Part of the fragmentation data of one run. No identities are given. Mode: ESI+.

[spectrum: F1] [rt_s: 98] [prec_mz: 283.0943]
"ProductMz","norm. int."
"70.0368","98"
"84.0541","108"
"86.0711","45"
"98.9504","191"
"110.0461","48"
"112.9672","134"
"115.0645","49"
"118.9780","58"
"120.0569","84"
"130.9794","999"
"134.9745","42"
"148.9914","751"
"167.0036","405"
"191.0050","555"
"209.0165","305"
$$$$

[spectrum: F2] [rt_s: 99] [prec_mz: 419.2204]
"ProductMz","norm. int."
"70.0376","177"
"86.0329","192"
"86.0701","68"
"112.9675","129"
"115.0631","102"
"116.0466","65"
"120.0599","153"
"127.0640","482"
"129.0786","136"
"130.9791","999"
"136.0546","87"
"143.0600","78"
"148.9917","720"
"155.0623","434"
"167.0042","414"
"171.0573","185"
"175.1015","75"
"183.1308","81"
"184.0920","61"
"197.1112","66"
"211.1293","145"
"212.1229","178"
"213.1257","80"
"223.0349","67"
"230.1337","84"
"261.1116","77"
"269.1472","80"
"284.1163","74"
"299.0599","100"
"317.0703","151"
"335.0846","361"
"359.0807","94"
"377.0136","62"
"377.0949","151"
"382.1984","98"
"399.1751","62"
$$$$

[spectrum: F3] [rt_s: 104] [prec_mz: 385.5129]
"ProductMz","norm. int."
"70.0361","240"
"86.0333","74"
"86.0699","119"
"112.0613","72"
"115.0627","91"
"116.0458","107"
"120.0597","75"
"121.0628","43"
"127.0635","58"
"128.0506","64"
"129.0792","87"
"130.9799","572"
"143.0960","274"
"148.9914","466"
"152.0502","88"
"155.0627","82"
"167.0026","243"
"171.0565","78"
"173.0741","128"
"183.1292","53"
"185.1477","60"
"191.0057","999"
"196.0443","92"
"197.1104","128"
"209.0166","490"
"229.1400","70"
"237.1025","44"
"242.1007","46"
"243.1222","44"
"261.1086","85"
"331.1082","67"
"343.0938","50"
$$$$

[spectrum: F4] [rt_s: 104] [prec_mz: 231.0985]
"ProductMz","norm. int."
"118.0414","78"
"125.0478","42"
"130.0427","220"
"143.0519","601"
"144.0582","126"
"146.0394","97"
"154.0448","129"
"156.0612","196"
"157.0675","149"
"158.0765","999"
"159.0797","72"
"167.0534","77"
"168.0620","351"
"169.0675","65"
$$$$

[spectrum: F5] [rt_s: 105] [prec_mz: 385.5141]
"ProductMz","norm. int."
"70.0369","74"
"86.0351","62"
"86.0694","141"
"110.0462","63"
"115.0618","151"
"120.0578","86"
"127.0635","54"
"129.0806","111"
"130.9795","556"
"141.0767","61"
"143.0965","193"
"148.9918","636"
"149.9976","93"
"155.0597","107"
"158.0749","54"
"167.0028","290"
"169.0801","60"
"171.0569","89"
"171.0933","60"
"173.0740","233"
"175.1021","80"
"183.1304","121"
"187.0645","66"
"189.0668","109"
"191.0054","999"
"192.0102","69"
"196.0656","58"
"197.1120","82"
"209.0163","434"
"224.0626","68"
"226.1097","57"
"229.1402","68"
"232.1208","55"
"282.1362","56"
"341.0995","75"
"343.0843","77"
$$$$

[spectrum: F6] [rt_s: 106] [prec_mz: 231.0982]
"ProductMz","norm. int."
"117.0347","52"
"118.0420","85"
"125.0479","96"
"130.0426","239"
"143.0516","692"
"144.0581","137"
"146.0393","88"
"154.0450","124"
"156.0601","156"
"157.0677","114"
"158.0764","999"
"159.0801","90"
"167.0544","58"
"168.0615","423"
"169.0671","64"
$$$$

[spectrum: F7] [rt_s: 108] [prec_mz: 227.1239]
"ProductMz","norm. int."
"70.0368","183"
"80.9199","90"
"86.0333","271"
"86.0693","132"
"88.9703","85"
"104.9872","78"
"112.0067","93"
"114.0315","180"
"114.0690","123"
"115.0324","82"
"116.9896","127"
"123.0007","199"
"124.9952","297"
"125.0489","782"
"130.0428","445"
"130.9814","81"
"135.0012","367"
"136.0907","215"
"136.9968","219"
"143.0526","695"
"146.0388","142"
"148.9913","136"
"153.0817","319"
"153.1205","91"
"154.0447","174"
"155.0100","107"
"156.0603","241"
"157.0683","87"
"158.0761","999"
"168.0618","334"
"170.0482","257"
"173.0230","87"
"181.0786","800"
"182.1004","82"
"199.1266","185"
"227.1238","330"
$$$$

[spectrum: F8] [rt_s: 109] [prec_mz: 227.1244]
"ProductMz","norm. int."
"68.0186","75"
"70.0359","126"
"72.0155","68"
"84.0176","194"
"86.0333","522"
"86.0694","186"
"92.9941","101"
"94.0387","94"
"104.9885","117"
"114.0304","193"
"114.0685","135"
"116.9896","104"
"123.0006","402"
"124.9956","311"
"125.0483","999"
"130.0444","237"
"130.9783","140"
"135.0002","206"
"136.0894","301"
"136.9969","177"
"137.0930","80"
"143.0529","674"
"148.9924","73"
"153.0813","175"
"154.0417","94"
"156.0619","131"
"157.0679","78"
"158.0774","704"
"161.0202","88"
"167.0515","142"
"168.0633","314"
"170.0501","332"
"173.0173","71"
"181.0801","554"
"199.1265","307"
"227.1246","550"
$$$$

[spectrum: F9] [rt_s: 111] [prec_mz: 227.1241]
"ProductMz","norm. int."
"68.0207","226"
"70.0355","129"
"72.0151","146"
"84.0168","96"
"84.0524","101"
"86.0329","836"
"86.0694","116"
"114.0309","352"
"114.0680","320"
"118.0429","116"
"123.0003","432"
"124.9955","415"
"125.0480","797"
"130.0428","191"
"130.9786","161"
"135.0010","264"
"136.0907","365"
"143.0525","679"
"146.0383","99"
"148.9908","152"
"153.0831","293"
"153.1181","166"
"154.1027","132"
"155.0100","104"
"156.0609","99"
"157.0671","154"
"158.0762","999"
"161.0169","162"
"167.0547","102"
"168.0630","224"
"169.0768","106"
"170.0504","217"
"173.0203","102"
"181.0797","441"
"199.1261","319"
"227.1250","798"
$$$$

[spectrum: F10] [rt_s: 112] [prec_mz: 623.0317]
"ProductMz","norm. int."
"269.9247","48"
"287.9371","46"
"289.9315","78"
"290.9180","52"
"291.9272","44"
"331.9450","140"
"333.9420","45"
"351.9523","94"
"353.9470","45"
"373.9560","46"
"393.9642","239"
"395.9606","48"
"413.9702","162"
"415.9664","148"
"455.9825","220"
"457.9789","71"
"475.9897","234"
"477.9853","396"
"540.0036","999"
"541.0049","99"
"558.0151","334"
"623.0318","874"
$$$$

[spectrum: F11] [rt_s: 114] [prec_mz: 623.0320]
"ProductMz","norm. int."
"125.9689","40"
"269.9246","58"
"287.9367","43"
"289.9318","78"
"290.9162","47"
"291.9285","51"
"311.9376","44"
"329.9496","44"
"331.9444","142"
"333.9406","44"
"351.9520","91"
"353.9478","52"
"373.9565","49"
"393.9641","257"
"395.9594","43"
"413.9711","154"
"415.9669","144"
"455.9831","216"
"457.9786","70"
"475.9900","248"
"477.9852","398"
"540.0041","999"
"541.0060","96"
"558.0149","326"
"623.0306","839"
$$$$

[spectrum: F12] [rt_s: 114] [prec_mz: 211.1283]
"ProductMz","norm. int."
"70.0360","515"
"72.0159","87"
"86.0689","197"
"92.9947","195"
"98.0343","414"
"98.9764","56"
"98.9950","69"
"110.0391","77"
"112.0027","191"
"112.9659","67"
"114.0676","320"
"116.9896","54"
"121.0103","57"
"123.0008","220"
"124.0956","60"
"126.1033","64"
"127.0646","99"
"130.9798","165"
"132.9873","67"
"135.0017","72"
"137.0488","82"
"138.1058","721"
"139.1070","56"
"147.0055","49"
"148.9916","161"
"153.0462","119"
"154.0534","999"
"155.0601","112"
"155.1338","177"
"167.0025","61"
"167.1351","70"
"183.1316","319"
"194.1043","72"
"197.1111","206"
"209.1107","98"
"211.1283","793"
$$$$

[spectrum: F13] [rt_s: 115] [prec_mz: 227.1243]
"ProductMz","norm. int."
"68.0204","173"
"72.0166","202"
"84.0164","111"
"84.0528","145"
"86.0333","910"
"86.0702","210"
"92.9941","207"
"94.0383","135"
"114.0310","566"
"114.0673","377"
"116.9415","129"
"120.0570","147"
"123.0001","265"
"124.0884","187"
"124.9959","369"
"125.0479","939"
"126.0323","120"
"130.0437","115"
"130.9804","148"
"135.0016","300"
"136.0896","580"
"136.9987","210"
"143.0559","296"
"146.0387","118"
"148.9911","172"
"149.0852","126"
"153.0825","224"
"153.1191","242"
"156.0596","129"
"158.0762","186"
"170.0495","538"
"181.0788","369"
"182.0981","125"
"199.1286","476"
"209.0476","132"
"227.1244","999"
$$$$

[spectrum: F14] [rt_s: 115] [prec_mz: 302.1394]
"ProductMz","norm. int."
"70.0359","999"
"84.0533","173"
"92.9945","53"
"110.0459","67"
"115.0616","65"
"120.0570","148"
"127.0630","69"
"129.0786","71"
"130.0452","112"
"130.0720","49"
"132.0578","45"
"136.0521","77"
"142.0490","53"
"144.0613","66"
"146.0380","420"
"147.0427","48"
"155.0593","55"
"159.0717","234"
"160.0678","52"
"170.0425","83"
"171.0549","75"
"187.0608","54"
"188.0530","979"
"189.0563","126"
"195.0956","69"
"205.0784","71"
"209.0432","71"
"245.1166","47"
"302.1397","63"
$$$$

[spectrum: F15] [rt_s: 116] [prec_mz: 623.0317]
"ProductMz","norm. int."
"125.9692","42"
"269.9247","55"
"287.9361","46"
"289.9320","74"
"290.9155","49"
"291.9279","47"
"311.9372","47"
"329.9487","51"
"331.9444","137"
"333.9412","49"
"351.9523","108"
"353.9471","53"
"373.9568","50"
"393.9644","253"
"395.9611","43"
"413.9707","153"
"415.9668","144"
"455.9830","215"
"457.9778","69"
"475.9893","245"
"477.9854","437"
"478.9834","41"
"540.0038","999"
"541.0062","101"
"558.0145","340"
"623.0309","908"
$$$$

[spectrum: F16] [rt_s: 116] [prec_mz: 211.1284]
"ProductMz","norm. int."
"70.0356","586"
"71.0397","73"
"72.0155","100"
"86.0707","168"
"92.9945","120"
"98.0343","299"
"104.9871","62"
"110.0449","69"
"112.0041","107"
"114.0679","386"
"116.9880","42"
"122.9991","88"
"124.0887","64"
"125.0477","56"
"126.0538","58"
"127.0662","61"
"130.9776","56"
"135.0002","162"
"137.0494","90"
"138.1055","999"
"140.1199","46"
"148.9897","75"
"149.9458","40"
"150.9486","46"
"153.0465","180"
"154.0529","858"
"155.0583","90"
"155.1345","91"
"161.0171","60"
"166.1058","50"
"183.1300","218"
"187.1046","57"
"194.0962","62"
"197.1101","86"
"211.1281","646"
$$$$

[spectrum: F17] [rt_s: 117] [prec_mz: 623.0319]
"ProductMz","norm. int."
"125.9691","47"
"269.9245","60"
"287.9365","50"
"289.9324","75"
"290.9163","48"
"291.9280","46"
"329.9493","50"
"331.9447","143"
"333.9413","45"
"351.9528","97"
"353.9481","56"
"373.9576","44"
"393.9641","246"
"395.9597","50"
"413.9706","169"
"415.9669","138"
"455.9830","227"
"457.9804","62"
"475.9901","250"
"477.9856","413"
"540.0047","999"
"541.0090","87"
"558.0153","333"
"623.0320","886"
$$$$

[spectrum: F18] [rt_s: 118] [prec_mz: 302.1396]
"ProductMz","norm. int."
"70.0363","999"
"84.0547","67"
"86.0342","73"
"86.0681","106"
"98.0711","49"
"103.0289","73"
"110.0490","111"
"115.0600","47"
"120.0598","66"
"121.0104","74"
"125.0485","85"
"129.0783","171"
"130.0421","230"
"134.9988","68"
"137.0472","47"
"144.0591","160"
"146.0382","485"
"148.9898","46"
"155.0577","78"
"157.9457","48"
"159.0718","249"
"170.0405","79"
"173.0727","60"
"184.0920","61"
"187.0187","47"
"188.0522","625"
"195.1006","52"
"205.0816","89"
"209.0547","54"
$$$$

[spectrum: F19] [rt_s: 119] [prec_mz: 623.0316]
"ProductMz","norm. int."
"125.9688","43"
"269.9250","47"
"287.9366","48"
"289.9320","81"
"290.9165","45"
"329.9501","42"
"331.9447","134"
"333.9401","43"
"351.9517","97"
"353.9472","52"
"373.9566","45"
"393.9641","260"
"395.9601","48"
"413.9701","164"
"415.9675","129"
"455.9827","209"
"457.9791","71"
"475.9897","231"
"477.9855","395"
"478.9833","44"
"540.0040","999"
"541.0074","102"
"558.0151","347"
"623.0316","875"
$$$$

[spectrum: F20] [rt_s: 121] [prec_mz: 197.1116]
"ProductMz","norm. int."
"70.0365","458"
"70.9291","67"
"72.0523","93"
"72.9092","122"
"98.0332","310"
"98.9499","188"
"100.0515","103"
"112.0038","79"
"116.9617","94"
"124.0887","440"
"124.9953","140"
"126.0566","52"
"132.9355","263"
"136.9965","75"
"141.1194","111"
"142.9333","81"
"148.9884","46"
"149.0889","40"
"150.9484","256"
"153.0453","163"
"154.0529","999"
"155.9544","46"
"165.0133","47"
"169.1145","236"
"197.1123","200"
$$$$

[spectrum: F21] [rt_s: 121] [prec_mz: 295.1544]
"ProductMz","norm. int."
"91.0277","186"
"119.0251","212"
"136.0540","999"
"137.0581","48"
"164.0732","207"
$$$$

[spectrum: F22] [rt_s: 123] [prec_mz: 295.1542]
"ProductMz","norm. int."
"91.0278","227"
"119.0255","206"
"136.0539","999"
"137.0564","61"
"164.0740","203"
$$$$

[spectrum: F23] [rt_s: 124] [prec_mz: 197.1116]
"ProductMz","norm. int."
"70.0359","380"
"72.0520","148"
"72.9082","110"
"84.0523","59"
"98.0335","266"
"98.9498","389"
"100.0511","57"
"103.0289","83"
"106.9837","78"
"112.0033","100"
"116.9617","169"
"120.0571","58"
"124.0890","442"
"124.9940","80"
"125.0916","51"
"126.0558","41"
"132.9369","264"
"134.9736","45"
"137.0499","68"
"141.1172","135"
"142.9315","84"
"147.0032","47"
"149.0885","84"
"150.9485","316"
"152.0861","60"
"153.0446","191"
"154.0529","999"
"155.0588","92"
"165.0134","58"
"169.0750","51"
"169.1122","250"
"195.0950","70"
"197.1107","198"
$$$$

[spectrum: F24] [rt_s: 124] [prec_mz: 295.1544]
"ProductMz","norm. int."
"86.0695","40"
"91.0278","225"
"119.0259","237"
"136.0540","999"
"137.0569","54"
"164.0735","188"
$$$$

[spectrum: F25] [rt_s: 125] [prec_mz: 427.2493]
"ProductMz","norm. int."
"70.0359","494"
"84.0167","108"
"84.0529","86"
"86.0338","143"
"86.0692","89"
"110.0470","98"
"112.0624","123"
"115.0634","109"
"116.0472","87"
"120.0578","143"
"126.0316","144"
"127.0642","179"
"129.0809","144"
"134.9744","104"
"143.0589","115"
"143.0964","78"
"150.0715","160"
"155.0623","351"
"169.0829","77"
"169.1150","86"
"171.0571","343"
"175.0981","84"
"183.1326","374"
"198.0938","91"
"209.1136","75"
"211.1296","235"
"214.1161","80"
"216.1074","203"
"217.1021","999"
"218.1050","179"
"227.1220","110"
"242.1320","85"
"314.1596","677"
"315.1643","124"
"343.1577","133"
"425.2054","112"
$$$$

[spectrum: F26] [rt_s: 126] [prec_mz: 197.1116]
"ProductMz","norm. int."
"70.0353","552"
"72.0521","125"
"72.9085","67"
"84.0523","73"
"98.0364","302"
"98.9498","308"
"100.0494","90"
"103.0293","54"
"106.9837","141"
"111.9602","101"
"112.0020","69"
"113.0512","51"
"116.9615","203"
"120.0575","116"
"121.0526","59"
"124.0894","614"
"124.9953","201"
"126.0543","90"
"127.0636","64"
"130.9811","71"
"132.9357","337"
"134.9749","54"
"135.0704","84"
"136.9981","89"
"137.0474","66"
"141.1169","135"
"150.9485","306"
"152.9878","66"
"153.0455","245"
"154.0532","999"
"155.0558","68"
"159.0043","56"
"161.0887","67"
"169.1143","331"
"173.9627","54"
"197.1108","304"
$$$$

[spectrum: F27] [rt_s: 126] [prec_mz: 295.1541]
"ProductMz","norm. int."
"91.0280","220"
"119.0256","241"
"120.0566","52"
"136.0539","999"
"137.0563","66"
"164.0737","138"
"231.0975","50"
$$$$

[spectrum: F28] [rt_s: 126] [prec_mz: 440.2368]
"ProductMz","norm. int."
"70.0361","267"
"86.0323","138"
"86.0690","129"
"115.0627","122"
"116.0462","158"
"120.0584","131"
"127.0644","624"
"129.0787","77"
"136.0530","168"
"143.0616","149"
"143.0966","137"
"155.0616","999"
"156.0622","132"
"169.1142","324"
"171.0580","307"
"171.0943","118"
"173.0733","234"
"175.1005","90"
"183.1305","233"
"184.0968","70"
"187.0897","252"
"188.0913","70"
"191.0467","108"
"197.1114","133"
"211.1283","318"
"212.0887","102"
"212.1271","140"
"226.1007","87"
"227.1244","297"
"244.1145","382"
"250.1410","121"
"254.1402","92"
"277.1393","84"
"278.1396","61"
"279.1241","110"
"311.1597","100"
$$$$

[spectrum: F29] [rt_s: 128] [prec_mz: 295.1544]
"ProductMz","norm. int."
"86.0689","55"
"91.0280","226"
"119.0258","234"
"120.0577","77"
"136.0538","999"
"137.0017","64"
"137.0579","100"
"164.0735","66"
$$$$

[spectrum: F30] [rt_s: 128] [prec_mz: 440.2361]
"ProductMz","norm. int."
"70.0369","151"
"86.0332","130"
"86.0695","89"
"116.0469","108"
"120.0581","81"
"127.0648","734"
"128.0645","87"
"129.0812","122"
"143.0616","181"
"143.0963","140"
"155.0615","999"
"156.0648","108"
"169.1143","146"
"171.0579","280"
"171.0941","84"
"173.0736","221"
"181.0799","76"
"183.1326","212"
"187.0890","154"
"197.1129","72"
"211.1284","217"
"212.0863","122"
"212.1248","126"
"213.1092","74"
"226.1030","71"
"227.1240","236"
"240.1576","76"
"242.1011","76"
"244.1145","290"
"254.1378","101"
"255.1341","153"
"268.1523","67"
"278.1341","84"
"279.1229","137"
"297.1823","67"
"425.2061","88"
$$$$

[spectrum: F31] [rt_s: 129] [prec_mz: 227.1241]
"ProductMz","norm. int."
"68.0201","214"
"70.0358","127"
"72.0159","126"
"83.9881","48"
"84.0181","97"
"86.0333","733"
"86.0697","237"
"92.9943","85"
"94.0393","49"
"98.9508","60"
"112.9683","86"
"114.0309","437"
"114.0673","354"
"116.9895","61"
"124.0897","134"
"124.9949","88"
"125.0481","999"
"126.0327","90"
"130.9791","123"
"135.0004","67"
"136.0900","350"
"137.0872","98"
"143.0590","143"
"148.9923","67"
"149.0876","50"
"153.0823","283"
"153.1179","199"
"154.1009","56"
"158.0765","74"
"163.1025","76"
"170.0499","318"
"181.0784","639"
"181.1142","149"
"182.1005","60"
"199.1268","252"
"227.1242","913"
$$$$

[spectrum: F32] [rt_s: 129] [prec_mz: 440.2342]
"ProductMz","norm. int."
"70.0365","239"
"86.0324","188"
"86.0698","92"
"115.0621","124"
"116.0472","160"
"127.0639","801"
"128.0675","70"
"129.0788","120"
"136.0548","67"
"143.0611","169"
"143.0971","100"
"145.0401","58"
"155.0613","999"
"156.0647","72"
"169.1144","205"
"171.0575","219"
"171.0937","89"
"173.0716","155"
"183.1307","268"
"187.0905","135"
"197.1118","86"
"211.1271","199"
"212.0868","89"
"212.1259","85"
"226.1027","59"
"227.1257","112"
"240.1562","92"
"244.1148","254"
"250.1417","91"
"254.1360","88"
"255.1325","86"
"278.1375","73"
"279.1219","95"
"297.1801","63"
"325.1768","120"
"425.2092","103"
$$$$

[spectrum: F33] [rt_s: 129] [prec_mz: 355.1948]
"ProductMz","norm. int."
"70.0361","999"
"84.0543","438"
"86.0323","378"
"86.0694","964"
"101.0456","192"
"110.0466","209"
"115.0631","329"
"116.0471","300"
"120.0578","166"
"125.0492","209"
"127.0643","949"
"129.0800","595"
"140.0606","354"
"141.0795","172"
"143.0612","463"
"143.0957","244"
"155.0616","864"
"158.0730","290"
"169.0784","191"
"171.0575","852"
"171.0946","259"
"175.1028","345"
"181.0798","178"
"183.0582","191"
"197.0860","178"
"212.1254","386"
"226.1404","206"
"254.1362","166"
"255.1305","563"
"268.1193","194"
"271.1334","197"
"272.1606","179"
"286.1308","184"
"294.1455","185"
"312.1588","398"
"329.1868","389"
$$$$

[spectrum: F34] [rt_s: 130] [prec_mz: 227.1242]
"ProductMz","norm. int."
"68.0204","201"
"70.0358","163"
"72.0157","79"
"80.0207","53"
"84.0173","90"
"86.0330","677"
"86.0698","198"
"92.9941","112"
"98.9498","52"
"114.0307","268"
"114.0674","359"
"123.0013","85"
"124.0892","91"
"124.9954","98"
"125.0481","999"
"126.0279","52"
"130.9789","135"
"135.0028","65"
"136.0903","286"
"137.0856","160"
"143.0567","93"
"148.9920","69"
"149.0870","106"
"153.0826","193"
"153.1188","169"
"154.1023","75"
"158.0763","72"
"163.1048","82"
"170.0491","297"
"181.0790","881"
"181.1157","78"
"182.0983","56"
"199.1261","236"
"209.1139","53"
"210.0968","49"
"227.1240","757"
$$$$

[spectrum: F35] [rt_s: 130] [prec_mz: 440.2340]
"ProductMz","norm. int."
"70.0362","183"
"86.0333","154"
"86.0700","109"
"115.0625","131"
"116.0470","153"
"120.0580","79"
"127.0639","947"
"128.0672","108"
"129.0803","124"
"136.0553","101"
"143.0603","167"
"143.0972","114"
"155.0613","999"
"156.0644","88"
"169.1143","276"
"171.0568","252"
"171.0925","96"
"173.0735","163"
"183.1314","218"
"187.0900","204"
"197.1111","115"
"211.1286","115"
"212.0871","152"
"212.1239","127"
"227.1257","97"
"244.1173","212"
"250.1418","109"
"254.1382","103"
"255.1327","121"
"268.1566","71"
"278.1410","70"
"279.1215","127"
"312.1572","65"
"325.1771","89"
"329.1806","83"
"425.2057","113"
$$$$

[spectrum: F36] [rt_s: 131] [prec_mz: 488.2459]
"ProductMz","norm. int."
"70.0367","433"
"84.0531","223"
"86.0321","366"
"86.0695","194"
"102.0294","159"
"112.0629","121"
"115.0622","332"
"120.0576","658"
"127.0640","475"
"129.0793","433"
"139.0654","140"
"141.0470","121"
"143.0605","591"
"143.0972","216"
"147.0560","341"
"155.0621","456"
"159.0583","286"
"171.0571","702"
"171.0961","119"
"173.0723","132"
"181.0800","131"
"183.1306","114"
"187.0544","191"
"188.0891","134"
"204.1202","148"
"217.1183","685"
"218.1211","120"
"226.1030","170"
"227.0890","143"
"242.0986","154"
"244.1147","999"
"245.1165","431"
"259.1021","181"
"341.1711","735"
"342.1762","222"
"445.2358","116"
$$$$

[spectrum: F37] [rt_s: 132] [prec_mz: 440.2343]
"ProductMz","norm. int."
"70.0362","278"
"86.0334","169"
"86.0689","129"
"115.0626","86"
"116.0465","110"
"120.0586","64"
"127.0642","757"
"129.0799","84"
"136.0545","88"
"143.0600","227"
"143.0967","75"
"155.0610","999"
"156.0645","94"
"169.1147","234"
"171.0580","266"
"171.0941","68"
"173.0739","103"
"183.1304","147"
"187.0896","133"
"189.0700","58"
"191.0491","63"
"197.1125","61"
"211.1276","110"
"212.0866","88"
"212.1247","83"
"227.1259","66"
"240.1572","62"
"244.1148","218"
"250.1404","77"
"254.1366","69"
"255.1342","91"
"279.1222","71"
"312.1571","85"
"325.1800","58"
"327.1554","65"
"425.2073","69"
$$$$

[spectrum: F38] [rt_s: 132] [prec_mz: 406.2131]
"ProductMz","norm. int."
"70.0363","361"
"84.0528","217"
"86.0332","554"
"86.0690","213"
"101.0454","350"
"110.0477","185"
"115.0629","324"
"116.0459","184"
"120.0569","308"
"127.0646","271"
"129.0448","161"
"129.0799","769"
"130.0824","140"
"130.9792","123"
"141.0806","123"
"143.0612","497"
"143.0965","362"
"155.0614","355"
"171.0576","999"
"171.0945","155"
"172.0614","126"
"189.0689","158"
"211.1287","129"
"212.1242","629"
"230.1344","277"
"242.1023","133"
"256.1544","126"
"268.1183","121"
"269.1471","204"
"284.1497","180"
"286.1335","136"
"323.1820","130"
"342.1828","266"
"342.6828","141"
"382.2010","424"
"400.2112","329"
$$$$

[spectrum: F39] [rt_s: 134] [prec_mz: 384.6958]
"ProductMz","norm. int."
"70.0363","100"
"72.0516","56"
"86.0330","50"
"86.0689","282"
"110.0469","42"
"115.0626","155"
"116.0467","489"
"120.0567","56"
"127.0643","138"
"129.0792","81"
"143.0603","52"
"143.0965","500"
"155.0605","164"
"171.0578","65"
"171.0933","82"
"172.0903","47"
"173.0733","999"
"174.0754","76"
"175.1003","49"
"185.1469","291"
"197.0854","80"
"213.1438","122"
"214.1148","45"
"270.1332","179"
"286.1637","78"
"296.1477","47"
"301.1510","41"
"312.1180","46"
"329.1463","73"
$$$$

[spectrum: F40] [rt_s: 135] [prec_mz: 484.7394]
"ProductMz","norm. int."
"70.0361","487"
"84.0531","135"
"86.0332","505"
"86.0699","340"
"102.0293","160"
"115.0626","311"
"120.0572","438"
"127.0636","451"
"129.0804","515"
"143.0605","503"
"143.0963","851"
"147.0551","179"
"155.0614","576"
"159.0562","165"
"171.0579","999"
"171.0943","228"
"173.0713","137"
"175.1007","133"
"183.1319","159"
"187.0543","156"
"189.0689","144"
"217.1178","488"
"226.1019","203"
"242.0984","140"
"244.1156","891"
"245.1149","430"
"259.1049","145"
"266.1226","140"
"268.1232","132"
"300.1074","191"
"315.1479","361"
"341.1722","720"
"342.1758","158"
"399.6832","638"
"400.1848","327"
"418.2029","151"
$$$$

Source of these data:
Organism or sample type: Bacillus sp.
MS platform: impact HD
Run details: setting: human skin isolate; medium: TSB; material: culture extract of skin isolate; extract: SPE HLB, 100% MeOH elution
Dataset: Human Skin Microbiome Isolates
